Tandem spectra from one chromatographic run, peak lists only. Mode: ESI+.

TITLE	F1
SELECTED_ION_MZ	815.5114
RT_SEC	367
1. peak(815.5160, 999)
2. peak(612.5169, 92)
3. peak(444.3850, 100)
4. peak(336.2118, 88)
5. peak(258.1066, 92)
6. peak(245.0450, 94)
7. peak(243.1516, 111)
8. peak(215.0894, 92)
9. peak(199.1349, 98)
10. peak(145.1007, 90)
$$$$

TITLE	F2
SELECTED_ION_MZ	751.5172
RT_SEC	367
1. peak(751.5181, 999)
2. peak(749.5031, 211)
3. peak(685.1722, 50)
4. peak(620.3441, 50)
5. peak(485.1233, 53)
6. peak(355.2454, 57)
7. peak(323.2526, 74)
8. peak(274.1866, 53)
9. peak(274.0647, 63)
10. peak(235.1706, 50)
$$$$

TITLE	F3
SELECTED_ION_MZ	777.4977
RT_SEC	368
1. peak(777.4935, 999)
2. peak(759.4874, 108)
3. peak(563.3047, 98)
4. peak(549.2806, 103)
5. peak(535.2733, 168)
6. peak(375.1946, 89)
7. peak(301.1754, 76)
8. peak(287.1435, 79)
9. peak(243.1208, 89)
10. peak(155.0723, 100)
$$$$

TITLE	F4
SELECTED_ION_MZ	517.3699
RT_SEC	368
1. peak(517.3701, 999)
2. peak(515.6245, 65)
3. peak(515.2653, 71)
4. peak(508.8499, 63)
5. peak(420.8776, 66)
6. peak(333.1640, 63)
7. peak(301.1434, 79)
8. peak(221.1478, 68)
9. peak(199.1276, 61)
10. peak(161.0719, 62)
$$$$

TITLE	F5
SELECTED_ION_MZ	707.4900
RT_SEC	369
1. peak(707.4903, 999)
2. peak(705.4694, 363)
3. peak(682.2418, 37)
4. peak(541.3438, 62)
5. peak(507.8850, 41)
6. peak(485.3421, 37)
7. peak(392.0480, 40)
8. peak(355.2466, 37)
9. peak(175.1138, 37)
10. peak(157.0458, 36)
$$$$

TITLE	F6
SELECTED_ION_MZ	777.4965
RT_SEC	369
1. peak(777.4951, 999)
2. peak(536.2811, 188)
3. peak(535.2773, 199)
4. peak(463.2437, 171)
5. peak(330.1631, 176)
6. peak(244.1174, 165)
7. peak(243.1184, 186)
8. peak(215.0901, 152)
9. peak(200.1012, 155)
10. peak(199.0950, 171)
$$$$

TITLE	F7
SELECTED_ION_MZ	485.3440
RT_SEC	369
1. peak(485.3441, 999)
2. peak(483.2534, 91)
3. peak(411.2325, 45)
4. peak(330.6841, 47)
5. peak(315.1526, 52)
6. peak(227.2021, 64)
7. peak(188.1150, 56)
8. peak(166.0865, 54)
9. peak(139.1174, 46)
10. peak(133.0847, 53)
$$$$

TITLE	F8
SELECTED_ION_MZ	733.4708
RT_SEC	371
1. peak(733.4695, 999)
2. peak(729.5225, 74)
3. peak(729.4648, 85)
4. peak(519.2736, 112)
5. peak(491.2464, 89)
6. peak(323.2505, 78)
7. peak(287.1477, 83)
8. peak(285.1325, 87)
9. peak(243.1185, 80)
10. peak(215.0899, 80)
$$$$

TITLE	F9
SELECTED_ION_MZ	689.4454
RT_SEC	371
1. peak(689.4432, 999)
2. peak(489.2708, 84)
3. peak(475.2504, 113)
4. peak(447.2192, 102)
5. peak(375.2038, 89)
6. peak(329.1536, 96)
7. peak(287.1492, 85)
8. peak(285.1282, 105)
9. peak(243.1197, 89)
10. peak(241.1079, 85)
$$$$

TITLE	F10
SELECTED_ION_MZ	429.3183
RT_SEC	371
1. peak(429.3191, 999)
2. peak(381.1853, 65)
3. peak(355.2650, 63)
4. peak(347.2677, 73)
5. peak(329.1767, 117)
6. peak(245.1105, 61)
7. peak(225.0605, 66)
8. peak(204.1527, 63)
9. peak(158.1078, 65)
10. peak(97.0640, 61)
$$$$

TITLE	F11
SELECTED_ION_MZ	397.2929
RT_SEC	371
1. peak(397.2910, 999)
2. peak(395.2391, 60)
3. peak(375.1938, 62)
4. peak(337.2380, 54)
5. peak(325.3351, 58)
6. peak(307.1764, 58)
7. peak(281.2346, 56)
8. peak(267.1503, 59)
9. peak(198.1321, 55)
10. peak(187.0737, 56)
$$$$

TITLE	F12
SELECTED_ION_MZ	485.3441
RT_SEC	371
1. peak(485.3451, 999)
2. peak(440.1369, 72)
3. peak(357.3049, 82)
4. peak(353.1823, 84)
5. peak(261.0857, 77)
6. peak(232.1376, 85)
7. peak(227.2013, 80)
8. peak(177.1134, 75)
9. peak(166.0891, 87)
10. peak(155.1016, 74)
$$$$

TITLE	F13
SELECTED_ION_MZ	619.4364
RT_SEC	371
1. peak(619.4397, 999)
2. peak(617.4241, 549)
3. peak(486.1849, 54)
4. peak(481.2299, 44)
5. peak(337.2412, 57)
6. peak(311.2220, 44)
7. peak(189.0580, 45)
8. peak(177.1081, 44)
9. peak(165.0954, 53)
10. peak(138.0233, 50)
$$$$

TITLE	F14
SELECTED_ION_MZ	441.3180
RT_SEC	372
1. peak(441.3189, 999)
2. peak(438.7639, 47)
3. peak(394.2739, 55)
4. peak(379.1996, 54)
5. peak(317.1731, 47)
6. peak(257.1049, 71)
7. peak(210.1132, 54)
8. peak(205.2003, 46)
9. peak(137.0638, 47)
10. peak(109.0648, 63)
$$$$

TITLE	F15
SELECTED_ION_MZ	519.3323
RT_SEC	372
1. peak(519.3309, 999)
2. peak(517.3680, 592)
3. peak(516.8417, 115)
4. peak(516.3299, 86)
5. peak(508.8453, 137)
6. peak(495.3109, 87)
7. peak(345.1639, 102)
8. peak(275.1150, 87)
9. peak(206.9460, 87)
10. peak(187.0817, 87)
$$$$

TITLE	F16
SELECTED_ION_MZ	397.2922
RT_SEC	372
1. peak(397.2903, 999)
2. peak(369.2304, 60)
3. peak(338.2511, 62)
4. peak(337.2336, 67)
5. peak(326.6644, 62)
6. peak(319.2220, 123)
7. peak(296.3036, 62)
8. peak(257.1058, 60)
9. peak(181.0470, 60)
10. peak(143.0533, 74)
$$$$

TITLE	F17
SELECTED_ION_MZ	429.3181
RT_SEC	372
1. peak(429.3170, 999)
2. peak(427.3783, 72)
3. peak(386.8910, 77)
4. peak(359.2069, 99)
5. peak(317.2156, 72)
6. peak(275.1200, 74)
7. peak(221.0836, 71)
8. peak(209.0996, 83)
9. peak(177.1080, 81)
10. peak(142.9414, 83)
$$$$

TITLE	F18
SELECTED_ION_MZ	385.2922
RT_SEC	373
1. peak(385.2923, 999)
2. peak(383.7305, 62)
3. peak(383.2182, 218)
4. peak(303.2193, 61)
5. peak(241.0083, 74)
6. peak(227.1039, 61)
7. peak(208.0469, 62)
8. peak(187.0600, 61)
9. peak(148.0402, 84)
10. peak(129.9857, 61)
$$$$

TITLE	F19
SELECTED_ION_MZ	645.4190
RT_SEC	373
1. peak(645.4176, 999)
2. peak(642.4815, 61)
3. peak(445.2430, 62)
4. peak(431.2221, 72)
5. peak(417.2129, 96)
6. peak(403.1935, 108)
7. peak(329.1568, 68)
8. peak(301.1258, 78)
9. peak(285.1282, 67)
10. peak(259.1130, 56)
$$$$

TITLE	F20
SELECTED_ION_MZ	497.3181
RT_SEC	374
1. peak(497.3181, 999)
2. peak(495.3914, 74)
3. peak(486.8300, 91)
4. peak(486.3257, 135)
5. peak(395.7336, 95)
6. peak(355.8991, 66)
7. peak(301.2162, 109)
8. peak(243.1505, 65)
9. peak(232.1299, 92)
10. peak(210.1133, 93)
$$$$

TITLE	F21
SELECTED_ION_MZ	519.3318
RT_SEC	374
1. peak(519.3318, 999)
2. peak(517.3710, 901)
3. peak(517.2959, 129)
4. peak(508.3324, 139)
5. peak(489.4727, 105)
6. peak(465.4729, 112)
7. peak(417.2453, 216)
8. peak(211.1358, 112)
9. peak(188.1013, 114)
10. peak(166.0891, 111)
$$$$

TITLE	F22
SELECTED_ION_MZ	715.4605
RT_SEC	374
1. peak(715.4622, 999)
2. peak(673.4231, 66)
3. peak(660.1638, 67)
4. peak(597.4250, 70)
5. peak(569.2156, 66)
6. peak(420.1881, 71)
7. peak(404.3118, 66)
8. peak(342.2086, 67)
9. peak(235.1309, 74)
10. peak(196.1061, 70)
$$$$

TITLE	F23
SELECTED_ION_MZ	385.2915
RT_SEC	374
1. peak(385.2916, 999)
2. peak(383.4032, 50)
3. peak(383.2197, 105)
4. peak(341.2006, 50)
5. peak(307.2809, 46)
6. peak(296.1188, 58)
7. peak(253.1109, 49)
8. peak(218.1011, 54)
9. peak(98.9753, 56)
10. peak(95.0529, 45)
$$$$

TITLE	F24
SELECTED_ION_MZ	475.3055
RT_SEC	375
1. peak(475.3040, 999)
2. peak(473.3938, 72)
3. peak(473.3457, 560)
4. peak(472.8355, 89)
5. peak(464.8102, 130)
6. peak(464.3161, 114)
7. peak(373.2090, 94)
8. peak(277.0977, 66)
9. peak(174.0725, 60)
10. peak(133.0850, 80)
$$$$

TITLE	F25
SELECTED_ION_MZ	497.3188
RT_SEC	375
1. peak(497.3205, 999)
2. peak(495.3398, 157)
3. peak(495.3282, 139)
4. peak(494.8354, 132)
5. peak(494.2995, 94)
6. peak(486.8280, 97)
7. peak(486.3199, 109)
8. peak(464.7517, 73)
9. peak(188.1054, 61)
10. peak(177.1117, 67)
$$$$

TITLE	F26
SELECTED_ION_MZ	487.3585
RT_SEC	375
1. peak(487.3591, 999)
2. peak(485.7883, 75)
3. peak(485.3416, 555)
4. peak(453.7926, 50)
5. peak(418.7614, 42)
6. peak(360.8951, 38)
7. peak(279.2088, 36)
8. peak(210.1141, 38)
9. peak(177.1136, 37)
10. peak(167.0960, 36)
$$$$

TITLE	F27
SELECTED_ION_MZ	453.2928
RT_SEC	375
1. peak(453.2905, 999)
2. peak(451.2792, 81)
3. peak(351.7010, 159)
4. peak(351.1970, 112)
5. peak(324.3252, 81)
6. peak(227.2359, 96)
7. peak(221.1378, 78)
8. peak(177.1070, 93)
9. peak(166.1018, 94)
10. peak(117.0933, 76)
$$$$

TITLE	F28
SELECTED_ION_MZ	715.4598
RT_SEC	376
1. peak(715.4600, 999)
2. peak(479.2843, 42)
3. peak(455.3221, 39)
4. peak(445.2244, 39)
5. peak(419.2380, 48)
6. peak(379.1710, 39)
7. peak(375.2476, 39)
8. peak(329.1476, 44)
9. peak(293.1159, 40)
10. peak(264.0752, 40)
$$$$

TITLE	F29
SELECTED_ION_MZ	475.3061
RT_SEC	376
1. peak(475.3047, 999)
2. peak(473.3408, 487)
3. peak(464.3155, 98)
4. peak(377.1657, 108)
5. peak(373.2125, 138)
6. peak(341.2032, 81)
7. peak(309.6821, 73)
8. peak(276.1543, 81)
9. peak(188.1047, 88)
10. peak(177.1185, 74)
$$$$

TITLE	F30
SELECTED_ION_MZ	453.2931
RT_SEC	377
1. peak(453.2922, 999)
2. peak(451.2311, 52)
3. peak(450.8080, 63)
4. peak(419.2581, 58)
5. peak(393.1522, 56)
6. peak(351.1920, 61)
7. peak(289.6945, 51)
8. peak(278.1653, 54)
9. peak(232.1274, 80)
10. peak(195.0844, 53)
$$$$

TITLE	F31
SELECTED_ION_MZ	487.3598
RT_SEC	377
1. peak(487.3592, 999)
2. peak(485.3427, 309)
3. peak(485.2894, 27)
4. peak(453.3088, 74)
5. peak(359.2059, 49)
6. peak(231.1104, 28)
7. peak(196.0921, 27)
8. peak(189.0292, 29)
9. peak(133.0860, 30)
10. peak(131.0885, 28)
$$$$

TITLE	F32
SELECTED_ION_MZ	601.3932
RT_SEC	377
1. peak(601.3914, 999)
2. peak(597.4554, 96)
3. peak(402.2158, 98)
4. peak(373.1826, 108)
5. peak(359.1671, 124)
6. peak(303.1866, 120)
7. peak(301.1261, 128)
8. peak(287.1508, 113)
9. peak(241.1019, 108)
10. peak(215.0907, 194)
$$$$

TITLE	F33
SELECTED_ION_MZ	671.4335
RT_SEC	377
1. peak(671.4310, 999)
2. peak(667.4910, 58)
3. peak(649.2654, 51)
4. peak(409.2810, 56)
5. peak(375.1471, 67)
6. peak(363.2110, 54)
7. peak(334.1928, 52)
8. peak(210.1217, 55)
9. peak(200.1343, 60)
10. peak(134.0837, 58)
$$$$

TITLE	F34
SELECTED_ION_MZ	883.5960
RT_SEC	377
1. peak(883.5963, 999)
2. peak(880.2515, 41)
3. peak(879.6369, 74)
4. peak(471.1707, 43)
5. peak(381.2159, 46)
6. peak(342.2047, 44)
7. peak(318.1378, 45)
8. peak(266.1750, 50)
9. peak(199.0743, 43)
10. peak(158.9646, 55)
$$$$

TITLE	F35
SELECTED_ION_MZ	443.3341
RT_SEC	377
1. peak(443.3334, 999)
2. peak(441.3170, 409)
3. peak(441.2628, 53)
4. peak(334.2110, 37)
5. peak(289.1613, 38)
6. peak(221.1398, 38)
7. peak(175.0991, 38)
8. peak(144.0739, 72)
9. peak(133.0857, 38)
10. peak(95.0839, 36)
$$$$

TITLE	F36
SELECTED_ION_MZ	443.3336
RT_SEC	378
1. peak(443.3333, 999)
2. peak(441.7638, 31)
3. peak(441.3188, 533)
4. peak(441.2616, 37)
5. peak(410.2924, 25)
6. peak(409.2710, 29)
7. peak(227.2449, 31)
8. peak(177.1129, 43)
9. peak(166.0936, 42)
10. peak(144.0761, 24)
$$$$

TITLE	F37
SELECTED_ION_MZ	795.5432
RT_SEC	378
1. peak(795.5427, 999)
2. peak(793.5255, 82)
3. peak(749.9529, 48)
4. peak(727.4380, 47)
5. peak(629.3735, 40)
6. peak(417.2883, 42)
7. peak(403.1160, 41)
8. peak(319.2216, 43)
9. peak(309.1921, 44)
10. peak(303.0842, 45)
$$$$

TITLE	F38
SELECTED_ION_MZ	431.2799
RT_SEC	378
1. peak(431.2795, 999)
2. peak(429.3928, 57)
3. peak(429.3172, 375)
4. peak(429.2526, 65)
5. peak(428.2662, 89)
6. peak(420.8124, 60)
7. peak(420.2914, 112)
8. peak(340.7043, 59)
9. peak(329.1873, 131)
10. peak(221.1331, 78)
$$$$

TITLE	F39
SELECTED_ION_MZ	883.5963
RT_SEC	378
1. peak(883.5946, 999)
2. peak(874.0831, 50)
3. peak(601.0887, 46)
4. peak(523.2270, 47)
5. peak(515.8869, 46)
6. peak(411.2767, 48)
7. peak(343.1517, 48)
8. peak(323.8754, 48)
9. peak(226.9540, 57)
10. peak(185.0809, 52)
$$$$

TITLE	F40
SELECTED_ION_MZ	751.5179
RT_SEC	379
1. peak(751.5178, 999)
2. peak(749.5084, 56)
3. peak(748.6204, 30)
4. peak(748.5455, 20)
5. peak(747.5512, 21)
6. peak(454.9146, 20)
7. peak(421.1802, 25)
8. peak(353.2587, 38)
9. peak(285.1229, 24)
10. peak(233.1575, 24)
$$$$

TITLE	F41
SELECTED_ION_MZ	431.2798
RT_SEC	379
1. peak(431.2797, 999)
2. peak(429.3175, 156)
3. peak(428.2822, 60)
4. peak(423.7983, 39)
5. peak(420.7817, 82)
6. peak(420.2837, 49)
7. peak(396.2090, 35)
8. peak(223.1593, 35)
9. peak(208.8315, 38)
10. peak(177.1160, 35)
$$$$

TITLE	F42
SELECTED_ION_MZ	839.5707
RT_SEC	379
1. peak(839.5677, 999)
2. peak(837.5533, 19)
3. peak(837.4998, 23)
4. peak(836.6190, 31)
5. peak(835.6150, 18)
6. peak(521.1079, 22)
7. peak(406.9373, 18)
8. peak(377.2050, 27)
9. peak(265.1793, 19)
10. peak(235.1767, 19)
$$$$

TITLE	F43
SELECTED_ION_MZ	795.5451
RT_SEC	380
1. peak(795.5430, 999)
2. peak(793.5262, 23)
3. peak(792.6115, 29)
4. peak(791.5902, 32)
5. peak(360.1848, 24)
6. peak(340.1904, 25)
7. peak(319.1649, 23)
8. peak(315.1031, 26)
9. peak(305.1425, 24)
10. peak(189.0881, 23)
$$$$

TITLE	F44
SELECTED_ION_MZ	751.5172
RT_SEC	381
1. peak(751.5178, 999)
2. peak(749.5045, 22)
3. peak(748.5814, 29)
4. peak(747.5694, 25)
5. peak(747.5496, 20)
6. peak(660.5016, 15)
7. peak(459.2719, 16)
8. peak(354.2704, 19)
9. peak(353.2639, 56)
10. peak(235.2042, 15)
$$$$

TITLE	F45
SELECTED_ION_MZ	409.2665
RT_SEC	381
1. peak(409.2665, 999)
2. peak(406.2633, 44)
3. peak(402.7966, 40)
4. peak(378.1797, 40)
5. peak(375.2246, 38)
6. peak(307.1748, 55)
7. peak(249.1622, 42)
8. peak(211.1069, 39)
9. peak(186.0787, 38)
10. peak(177.1103, 83)
$$$$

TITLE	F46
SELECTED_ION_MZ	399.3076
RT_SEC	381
1. peak(399.3060, 999)
2. peak(397.2906, 228)
3. peak(364.6823, 41)
4. peak(271.2648, 67)
5. peak(263.1217, 63)
6. peak(211.1329, 44)
7. peak(196.1201, 36)
8. peak(188.1178, 46)
9. peak(150.1002, 38)
10. peak(107.0847, 35)
$$$$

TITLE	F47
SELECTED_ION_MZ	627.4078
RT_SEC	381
1. peak(627.4062, 999)
2. peak(547.2427, 80)
3. peak(461.3257, 80)
4. peak(404.1798, 70)
5. peak(385.6865, 84)
6. peak(383.1695, 63)
7. peak(353.2664, 176)
8. peak(297.2570, 63)
9. peak(265.1696, 77)
10. peak(232.1284, 67)
$$$$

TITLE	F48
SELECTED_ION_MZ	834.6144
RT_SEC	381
1. peak(834.6157, 999)
2. peak(832.9316, 198)
3. peak(832.5468, 198)
4. peak(817.5915, 232)
5. peak(763.8281, 202)
6. peak(435.9796, 202)
7. peak(383.2085, 181)
8. peak(220.1606, 228)
9. peak(177.1110, 177)
10. peak(133.0836, 194)
$$$$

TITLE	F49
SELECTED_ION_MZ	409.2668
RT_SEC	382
1. peak(409.2676, 999)
2. peak(407.2309, 54)
3. peak(406.2563, 83)
4. peak(337.1833, 44)
5. peak(307.1745, 42)
6. peak(221.1362, 50)
7. peak(199.1278, 46)
8. peak(177.1117, 56)
9. peak(138.0326, 42)
10. peak(133.0933, 72)
$$$$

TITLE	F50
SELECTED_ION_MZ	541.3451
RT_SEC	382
1. peak(541.3441, 999)
2. peak(539.3546, 476)
3. peak(539.2529, 59)
4. peak(538.8775, 108)
5. peak(537.3384, 48)
6. peak(530.3481, 106)
7. peak(367.2485, 46)
8. peak(243.1482, 48)
9. peak(167.1218, 50)
10. peak(135.1136, 45)
$$$$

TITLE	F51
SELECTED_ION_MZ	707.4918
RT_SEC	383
1. peak(707.4907, 999)
2. peak(705.4775, 22)
3. peak(704.5411, 16)
4. peak(703.5445, 16)
5. peak(703.3721, 7)
6. peak(676.3229, 9)
7. peak(626.6897, 9)
8. peak(367.2862, 7)
9. peak(355.2815, 14)
10. peak(273.2216, 8)
$$$$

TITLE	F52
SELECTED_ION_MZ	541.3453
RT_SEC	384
1. peak(541.3453, 999)
2. peak(539.3531, 239)
3. peak(538.8643, 131)
4. peak(530.8541, 62)
5. peak(530.3574, 76)
6. peak(333.1784, 45)
7. peak(254.1408, 44)
8. peak(199.1208, 74)
9. peak(166.0889, 42)
10. peak(133.0830, 52)
$$$$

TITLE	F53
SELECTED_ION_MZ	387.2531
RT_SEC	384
1. peak(387.2524, 999)
2. peak(385.2957, 82)
3. peak(385.2325, 95)
4. peak(384.2957, 54)
5. peak(384.2431, 133)
6. peak(375.1933, 53)
7. peak(371.2829, 51)
8. peak(259.1241, 58)
9. peak(178.1238, 56)
10. peak(177.1124, 62)
$$$$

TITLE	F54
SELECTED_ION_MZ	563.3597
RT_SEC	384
1. peak(563.3571, 999)
2. peak(561.3958, 319)
3. peak(539.2910, 136)
4. peak(523.8322, 102)
5. peak(455.3429, 97)
6. peak(416.7393, 111)
7. peak(279.3216, 96)
8. peak(177.1079, 96)
9. peak(146.0947, 107)
10. peak(133.0846, 149)
$$$$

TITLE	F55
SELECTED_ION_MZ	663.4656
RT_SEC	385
1. peak(663.4656, 999)
2. peak(661.4426, 23)
3. peak(603.1879, 7)
4. peak(505.3221, 9)
5. peak(353.1897, 9)
6. peak(323.2556, 6)
7. peak(297.2377, 7)
8. peak(246.0487, 7)
9. peak(198.0868, 7)
10. peak(133.0898, 7)
$$$$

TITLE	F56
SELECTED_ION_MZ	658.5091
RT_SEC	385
1. peak(658.5111, 999)
2. peak(655.4835, 89)
3. peak(642.4894, 77)
4. peak(641.4825, 213)
5. peak(341.2075, 96)
6. peak(320.2247, 76)
7. peak(271.2610, 87)
8. peak(265.1626, 73)
9. peak(221.1347, 82)
10. peak(133.0827, 98)
$$$$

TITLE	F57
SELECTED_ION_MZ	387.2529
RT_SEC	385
1. peak(387.2527, 999)
2. peak(385.2963, 110)
3. peak(385.2414, 124)
4. peak(384.7479, 190)
5. peak(384.2380, 106)
6. peak(211.0862, 117)
7. peak(199.1261, 96)
8. peak(177.1093, 105)
9. peak(144.0761, 108)
10. peak(133.0898, 99)
$$$$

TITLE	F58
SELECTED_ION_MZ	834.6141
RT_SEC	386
1. peak(834.6118, 999)
2. peak(832.5810, 227)
3. peak(831.5829, 175)
4. peak(817.6640, 209)
5. peak(750.9114, 175)
6. peak(495.2704, 171)
7. peak(488.3145, 186)
8. peak(433.6588, 212)
9. peak(324.1615, 168)
10. peak(221.1446, 194)
$$$$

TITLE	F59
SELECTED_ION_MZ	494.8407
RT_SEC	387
1. peak(494.8408, 666)
2. peak(486.8284, 999)
3. peak(486.3295, 561)
4. peak(472.3033, 333)
5. peak(395.7307, 348)
6. peak(395.2245, 857)
7. peak(221.1404, 333)
8. peak(210.1141, 400)
9. peak(177.1148, 329)
10. peak(133.0848, 400)
$$$$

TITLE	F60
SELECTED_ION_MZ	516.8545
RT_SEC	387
1. peak(516.8539, 999)
2. peak(514.3409, 682)
3. peak(509.3300, 729)
4. peak(508.8448, 523)
5. peak(508.3369, 729)
6. peak(417.2421, 912)
7. peak(389.8758, 523)
8. peak(232.1287, 666)
9. peak(221.1402, 745)
10. peak(183.2098, 706)
$$$$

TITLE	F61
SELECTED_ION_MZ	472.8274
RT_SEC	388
1. peak(472.8231, 481)
2. peak(465.3198, 386)
3. peak(464.8159, 725)
4. peak(464.3095, 999)
5. peak(373.7154, 280)
6. peak(373.2127, 870)
7. peak(254.1426, 475)
8. peak(232.1281, 326)
9. peak(188.1003, 544)
10. peak(166.0903, 303)
$$$$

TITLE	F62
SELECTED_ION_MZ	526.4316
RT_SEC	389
1. peak(526.4307, 776)
2. peak(524.4016, 99)
3. peak(511.4084, 119)
4. peak(510.4070, 196)
5. peak(509.4054, 999)
6. peak(328.2078, 94)
7. peak(327.1983, 421)
8. peak(315.2862, 110)
9. peak(177.1113, 106)
10. peak(133.0823, 118)
$$$$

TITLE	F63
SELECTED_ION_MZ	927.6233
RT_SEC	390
1. peak(927.6230, 999)
2. peak(924.0025, 46)
3. peak(923.6848, 50)
4. peak(922.9857, 90)
5. peak(548.3788, 52)
6. peak(355.2795, 45)
7. peak(293.1430, 49)
8. peak(269.1543, 55)
9. peak(257.1257, 54)
10. peak(142.9414, 54)
$$$$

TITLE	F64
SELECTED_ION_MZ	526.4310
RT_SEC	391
1. peak(526.4278, 999)
2. peak(510.4024, 348)
3. peak(509.4824, 120)
4. peak(509.4015, 795)
5. peak(507.3767, 100)
6. peak(505.2937, 104)
7. peak(327.2019, 368)
8. peak(315.2852, 146)
9. peak(177.1123, 115)
10. peak(133.0838, 98)
$$$$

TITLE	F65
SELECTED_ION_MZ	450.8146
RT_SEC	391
1. peak(443.3025, 145)
2. peak(442.7973, 287)
3. peak(442.2970, 629)
4. peak(351.7001, 220)
5. peak(351.1968, 999)
6. peak(329.1807, 132)
7. peak(221.1434, 289)
8. peak(188.1047, 199)
9. peak(177.1084, 163)
10. peak(133.0846, 159)
$$$$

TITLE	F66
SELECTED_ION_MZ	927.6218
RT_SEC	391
1. peak(927.6203, 999)
2. peak(925.6801, 56)
3. peak(924.6461, 77)
4. peak(923.6598, 102)
5. peak(817.1289, 58)
6. peak(629.5073, 50)
7. peak(628.0949, 63)
8. peak(451.2914, 50)
9. peak(264.9584, 51)
10. peak(220.9552, 53)
$$$$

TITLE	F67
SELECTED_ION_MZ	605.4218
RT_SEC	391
1. peak(605.4220, 999)
2. peak(603.3228, 82)
3. peak(596.3833, 64)
4. peak(536.7653, 35)
5. peak(343.9000, 36)
6. peak(331.9187, 36)
7. peak(301.1396, 46)
8. peak(270.3154, 110)
9. peak(243.1228, 34)
10. peak(177.1077, 37)
$$$$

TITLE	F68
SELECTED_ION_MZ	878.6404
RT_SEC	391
1. peak(878.6377, 999)
2. peak(866.8063, 165)
3. peak(526.8927, 175)
4. peak(448.9901, 152)
5. peak(414.2034, 152)
6. peak(406.7518, 155)
7. peak(177.1077, 195)
8. peak(133.0852, 152)
9. peak(125.1259, 152)
10. peak(78.0040, 189)
$$$$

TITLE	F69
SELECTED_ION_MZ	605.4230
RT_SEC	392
1. peak(605.4204, 999)
2. peak(465.0984, 33)
3. peak(311.2572, 38)
4. peak(271.3170, 54)
5. peak(270.3162, 122)
6. peak(207.1318, 33)
7. peak(184.0720, 32)
8. peak(171.0239, 38)
9. peak(160.1233, 34)
10. peak(158.9694, 34)
$$$$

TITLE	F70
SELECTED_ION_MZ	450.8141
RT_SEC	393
1. peak(443.3026, 704)
2. peak(442.8011, 999)
3. peak(442.3021, 802)
4. peak(351.9146, 344)
5. peak(351.7048, 949)
6. peak(351.1951, 562)
7. peak(210.1128, 557)
8. peak(199.1246, 360)
9. peak(188.1019, 551)
10. peak(133.0883, 666)
$$$$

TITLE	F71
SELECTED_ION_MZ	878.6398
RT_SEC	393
1. peak(878.6364, 999)
2. peak(875.4767, 264)
3. peak(811.4984, 225)
4. peak(795.0298, 216)
5. peak(785.1113, 225)
6. peak(464.1289, 208)
7. peak(315.2862, 346)
8. peak(270.3111, 221)
9. peak(133.0844, 420)
10. peak(113.1321, 225)
$$$$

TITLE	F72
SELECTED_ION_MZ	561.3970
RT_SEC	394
1. peak(561.3956, 999)
2. peak(559.3952, 46)
3. peak(545.3258, 27)
4. peak(400.3670, 27)
5. peak(385.1076, 27)
6. peak(333.1456, 27)
7. peak(328.2127, 26)
8. peak(286.3201, 27)
9. peak(281.2074, 26)
10. peak(261.1464, 32)
$$$$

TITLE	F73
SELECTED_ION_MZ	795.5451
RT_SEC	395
1. peak(795.5429, 999)
2. peak(793.5856, 8)
3. peak(792.5992, 10)
4. peak(791.5991, 13)
5. peak(774.5604, 6)
$$$$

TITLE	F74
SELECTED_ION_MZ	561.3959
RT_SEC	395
1. peak(561.3983, 999)
2. peak(461.2654, 66)
3. peak(406.1865, 78)
4. peak(326.1860, 78)
5. peak(301.2781, 78)
6. peak(298.7478, 63)
7. peak(270.3188, 61)
8. peak(245.1133, 67)
9. peak(232.1282, 69)
10. peak(220.9325, 79)
$$$$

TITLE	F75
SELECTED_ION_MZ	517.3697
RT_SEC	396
1. peak(517.3704, 999)
2. peak(515.1049, 37)
3. peak(504.1377, 28)
4. peak(483.2922, 28)
5. peak(440.2783, 30)
6. peak(418.1830, 31)
7. peak(415.2658, 28)
8. peak(414.7590, 27)
9. peak(254.1427, 34)
10. peak(155.0989, 55)
$$$$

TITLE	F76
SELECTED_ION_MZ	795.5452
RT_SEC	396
1. peak(795.5436, 999)
2. peak(793.6085, 6)
3. peak(792.6047, 20)
4. peak(791.5969, 18)
5. peak(773.6499, 6)
6. peak(766.7897, 5)
7. peak(614.2171, 6)
8. peak(359.1880, 6)
9. peak(343.2512, 6)
10. peak(133.0808, 8)
$$$$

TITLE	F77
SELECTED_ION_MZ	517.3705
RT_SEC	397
1. peak(517.3704, 999)
2. peak(417.2353, 24)
3. peak(406.2668, 26)
4. peak(361.2126, 24)
5. peak(323.7428, 26)
6. peak(310.1902, 25)
7. peak(291.1496, 26)
8. peak(287.1491, 26)
9. peak(235.0850, 22)
10. peak(141.1694, 23)
$$$$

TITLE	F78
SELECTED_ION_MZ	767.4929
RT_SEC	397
1. peak(767.4901, 999)
2. peak(765.5026, 135)
3. peak(755.2817, 91)
4. peak(730.4974, 90)
5. peak(618.9070, 91)
6. peak(617.4324, 81)
7. peak(276.1310, 86)
8. peak(270.3148, 90)
9. peak(160.0052, 81)
10. peak(111.1302, 98)
$$$$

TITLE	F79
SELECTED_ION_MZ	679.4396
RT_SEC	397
1. peak(679.4376, 999)
2. peak(677.4451, 253)
3. peak(676.4579, 94)
4. peak(635.4152, 92)
5. peak(608.9211, 80)
6. peak(441.1141, 76)
7. peak(343.2401, 88)
8. peak(233.0753, 82)
9. peak(228.0827, 76)
10. peak(172.1347, 72)
$$$$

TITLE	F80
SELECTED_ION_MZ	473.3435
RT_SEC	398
1. peak(473.3440, 999)
2. peak(471.2210, 31)
3. peak(373.7188, 45)
4. peak(373.2154, 58)
5. peak(276.1574, 29)
6. peak(166.0902, 30)
7. peak(155.0959, 29)
8. peak(146.0924, 29)
9. peak(144.0780, 42)
10. peak(133.0829, 39)
$$$$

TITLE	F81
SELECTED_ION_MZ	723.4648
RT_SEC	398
1. peak(723.4599, 999)
2. peak(721.4752, 135)
3. peak(721.4132, 104)
4. peak(679.4078, 114)
5. peak(635.4042, 106)
6. peak(613.8618, 106)
7. peak(535.2868, 102)
8. peak(328.2273, 98)
9. peak(315.3042, 100)
10. peak(184.0749, 110)
$$$$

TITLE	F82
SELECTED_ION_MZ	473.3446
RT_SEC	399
1. peak(473.3434, 999)
2. peak(471.3490, 45)
3. peak(471.2731, 64)
4. peak(373.2087, 62)
5. peak(232.1373, 48)
6. peak(221.1370, 45)
7. peak(188.1100, 42)
8. peak(177.1094, 83)
9. peak(144.0811, 40)
10. peak(133.0831, 54)
$$$$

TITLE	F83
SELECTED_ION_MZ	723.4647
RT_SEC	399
1. peak(723.4650, 999)
2. peak(721.4908, 88)
3. peak(655.3500, 75)
4. peak(641.4843, 92)
5. peak(589.4250, 71)
6. peak(584.2181, 68)
7. peak(391.1816, 72)
8. peak(384.2413, 78)
9. peak(312.2477, 66)
10. peak(210.1103, 66)
$$$$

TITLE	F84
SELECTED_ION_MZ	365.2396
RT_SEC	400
1. peak(365.2400, 999)
2. peak(363.7336, 129)
3. peak(363.2467, 246)
4. peak(362.7355, 317)
5. peak(362.2402, 116)
6. peak(235.1369, 103)
7. peak(213.0283, 112)
8. peak(177.1134, 100)
9. peak(146.0972, 107)
10. peak(133.0863, 118)
$$$$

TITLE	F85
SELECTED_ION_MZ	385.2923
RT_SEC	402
1. peak(385.2907, 999)
2. peak(376.1815, 30)
3. peak(360.7061, 31)
4. peak(347.9650, 31)
5. peak(334.7062, 27)
6. peak(282.9559, 26)
7. peak(197.0884, 32)
8. peak(161.1149, 31)
9. peak(155.0990, 58)
10. peak(75.8934, 29)
$$$$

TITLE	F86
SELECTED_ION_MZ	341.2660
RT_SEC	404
1. peak(341.2661, 999)
2. peak(339.2520, 113)
3. peak(339.2062, 59)
4. peak(315.9055, 70)
5. peak(293.2079, 59)
6. peak(275.2026, 59)
7. peak(177.0657, 68)
8. peak(149.0906, 65)
9. peak(145.0144, 58)
10. peak(109.0961, 51)
$$$$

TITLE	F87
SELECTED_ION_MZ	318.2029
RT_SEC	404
1. peak(318.2054, 999)
2. peak(316.2271, 160)
3. peak(277.1772, 91)
4. peak(277.0944, 98)
5. peak(235.9128, 89)
6. peak(233.0650, 102)
7. peak(227.1061, 112)
8. peak(189.0405, 94)
9. peak(183.0773, 91)
10. peak(145.0191, 163)
$$$$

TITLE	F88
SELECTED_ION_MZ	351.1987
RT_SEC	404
1. peak(349.1811, 531)
2. peak(342.2012, 168)
3. peak(334.3065, 307)
4. peak(333.2973, 936)
5. peak(311.1621, 196)
6. peak(291.1531, 157)
7. peak(276.9519, 185)
8. peak(265.1500, 164)
9. peak(163.1067, 185)
10. peak(151.0973, 999)
$$$$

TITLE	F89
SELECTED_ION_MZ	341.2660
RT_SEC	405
1. peak(341.2651, 999)
2. peak(339.2485, 96)
3. peak(324.6528, 78)
4. peak(296.1972, 73)
5. peak(280.2304, 88)
6. peak(277.2101, 83)
7. peak(245.0509, 68)
8. peak(233.0647, 111)
9. peak(229.0695, 74)
10. peak(145.0164, 73)
$$$$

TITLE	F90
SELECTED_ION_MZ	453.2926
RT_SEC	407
1. peak(453.2921, 999)
2. peak(450.8044, 141)
3. peak(351.1985, 188)
4. peak(273.1888, 82)
5. peak(268.2181, 69)
6. peak(183.1149, 67)
7. peak(163.0837, 73)
8. peak(159.1203, 67)
9. peak(141.0938, 70)
10. peak(133.0923, 78)
$$$$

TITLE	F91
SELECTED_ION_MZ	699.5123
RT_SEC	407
1. peak(699.5105, 999)
2. peak(685.8544, 124)
3. peak(685.5096, 169)
4. peak(590.6530, 100)
5. peak(379.1670, 100)
6. peak(315.2924, 127)
7. peak(223.1422, 111)
8. peak(178.1185, 100)
9. peak(134.0941, 124)
10. peak(107.0456, 102)
$$$$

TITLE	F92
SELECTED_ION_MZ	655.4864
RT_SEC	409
1. peak(655.4856, 999)
2. peak(653.4174, 130)
3. peak(641.4766, 318)
4. peak(473.3465, 62)
5. peak(406.7525, 52)
6. peak(366.9547, 53)
7. peak(311.2498, 72)
8. peak(261.1272, 68)
9. peak(181.0203, 53)
10. peak(117.0923, 50)
$$$$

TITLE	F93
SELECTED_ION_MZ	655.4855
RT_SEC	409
1. peak(655.4860, 999)
2. peak(653.3989, 129)
3. peak(641.4789, 63)
4. peak(599.3182, 50)
5. peak(454.1715, 51)
6. peak(353.2117, 73)
7. peak(311.2500, 61)
8. peak(261.1286, 131)
9. peak(141.1623, 52)
10. peak(133.0848, 85)
$$$$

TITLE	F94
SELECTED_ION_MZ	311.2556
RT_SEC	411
1. peak(311.2549, 999)
2. peak(309.2035, 555)
3. peak(285.2769, 30)
4. peak(275.2054, 27)
5. peak(247.0957, 31)
6. peak(229.0784, 27)
7. peak(214.1013, 31)
8. peak(177.0150, 31)
9. peak(176.1211, 27)
10. peak(169.1317, 34)
$$$$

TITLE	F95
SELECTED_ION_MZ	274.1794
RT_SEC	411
1. peak(274.1798, 999)
2. peak(245.1317, 106)
3. peak(189.0403, 142)
4. peak(183.0797, 179)
5. peak(175.1531, 102)
6. peak(163.1470, 102)
7. peak(158.9669, 128)
8. peak(145.0146, 236)
9. peak(139.0519, 120)
10. peak(78.0075, 94)
$$$$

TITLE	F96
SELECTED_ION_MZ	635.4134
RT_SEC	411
1. peak(635.4064, 642)
2. peak(633.4532, 999)
3. peak(591.3652, 104)
4. peak(451.3228, 98)
5. peak(395.3600, 189)
6. peak(355.2738, 122)
7. peak(319.1335, 146)
8. peak(311.2582, 156)
9. peak(309.1636, 106)
10. peak(226.9536, 146)
$$$$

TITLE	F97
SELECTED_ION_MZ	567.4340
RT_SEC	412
1. peak(567.4325, 999)
2. peak(565.3613, 55)
3. peak(554.4290, 44)
4. peak(553.4296, 303)
5. peak(371.2271, 113)
6. peak(315.2846, 46)
7. peak(271.2604, 70)
8. peak(265.1708, 58)
9. peak(177.1125, 69)
10. peak(133.0867, 92)
$$$$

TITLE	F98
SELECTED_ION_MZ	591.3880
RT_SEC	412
1. peak(591.3848, 999)
2. peak(589.4264, 821)
3. peak(547.3570, 93)
4. peak(396.3644, 230)
5. peak(395.3666, 329)
6. peak(312.2547, 113)
7. peak(311.2497, 96)
8. peak(305.2072, 109)
9. peak(226.2139, 293)
10. peak(170.1554, 141)
$$$$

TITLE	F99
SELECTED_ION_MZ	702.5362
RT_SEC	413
1. peak(702.5353, 999)
2. peak(688.5312, 36)
3. peak(686.5178, 106)
4. peak(685.5078, 136)
5. peak(375.2090, 36)
6. peak(284.3336, 43)
7. peak(233.1513, 37)
8. peak(183.2120, 42)
9. peak(177.1111, 68)
10. peak(133.0872, 61)
$$$$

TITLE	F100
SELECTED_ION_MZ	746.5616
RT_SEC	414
1. peak(746.5554, 999)
2. peak(744.5195, 221)
3. peak(730.5402, 328)
4. peak(537.0799, 182)
5. peak(403.2000, 193)
6. peak(355.2836, 271)
7. peak(265.1598, 210)
8. peak(216.9211, 171)
9. peak(148.9959, 178)
10. peak(123.0223, 178)
$$$$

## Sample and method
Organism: Cyanobacteria
Acquired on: maXis
Preparation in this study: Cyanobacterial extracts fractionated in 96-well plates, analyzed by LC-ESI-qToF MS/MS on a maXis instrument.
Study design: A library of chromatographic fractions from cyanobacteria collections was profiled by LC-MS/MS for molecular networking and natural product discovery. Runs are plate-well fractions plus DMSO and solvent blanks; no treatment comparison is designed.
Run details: method: LC-ESI-qToF MS/MS, maXis
Project: Cyanobacteria
Accession: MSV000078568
